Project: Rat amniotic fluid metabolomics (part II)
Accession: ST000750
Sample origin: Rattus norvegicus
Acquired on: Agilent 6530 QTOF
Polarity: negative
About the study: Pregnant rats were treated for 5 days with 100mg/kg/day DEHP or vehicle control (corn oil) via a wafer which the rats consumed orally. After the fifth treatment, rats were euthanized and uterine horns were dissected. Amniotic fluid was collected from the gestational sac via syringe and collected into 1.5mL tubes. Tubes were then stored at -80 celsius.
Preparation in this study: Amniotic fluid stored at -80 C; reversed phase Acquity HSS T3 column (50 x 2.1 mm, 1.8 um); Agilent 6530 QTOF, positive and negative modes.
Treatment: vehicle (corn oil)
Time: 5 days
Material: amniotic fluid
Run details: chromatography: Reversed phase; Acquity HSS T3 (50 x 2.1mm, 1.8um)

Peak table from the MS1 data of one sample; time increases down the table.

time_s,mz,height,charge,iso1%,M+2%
641,215.030,9.1e2,-,-,-
643,248.961,2.1e3,-,-,-
643,982.991,1.1e3,-,-,-
645,209.076,2.2e3,1,16,-
645,136.863,1.0e3,-,-,-
645,363.180,9.6e2,-,-,-
646,209.078,2.7e3,1,13,-
650,265.850,9.4e2,-,-,-
654,235.925,1.4e3,-,-,-
657,219.846,1.0e3,-,-,-
659,140.986,4.7e3,-,-,-
659,145.930,9.4e2,-,-,-
660,197.022,1.0e3,-,-,-
663,207.836,1.1e3,-,-,-
665,171.102,3.0e3,-,-,-
665,317.114,1.4e3,-,-,-
665,161.045,1.2e3,-,-,-
667,211.098,1.4e3,-,-,-
670,215.868,9.9e2,-,-,-
671,100.934,1.0e3,-,-,-
671,207.050,9.3e2,-,-,-
673,146.937,1.0e3,-,-,-
675,170.943,9.5e2,-,-,-
676,130.959,1.6e3,-,-,-
676,258.090,1.0e3,-,-,-
676,265.851,1.0e3,-,-,-
677,257.818,9.3e2,-,-,-
679,134.866,2.5e3,-,-,-
681,155.007,9.9e2,-,-,-
681,216.933,9.3e2,-,-,-
683,238.931,9.0e2,-,-,-
683,224.062,1.0e3,-,-,-
684,161.047,9.6e2,-,-,-
685,183.102,9.2e2,-,-,-
686,230.955,1.1e3,-,-,-
687,175.959,1.2e3,-,-,-
687,968.001,9.5e2,-,-,-
688,207.836,1.1e3,-,-,-
688,130.955,1.5e3,-,-,-
689,982.990,3.6e3,1,15,-
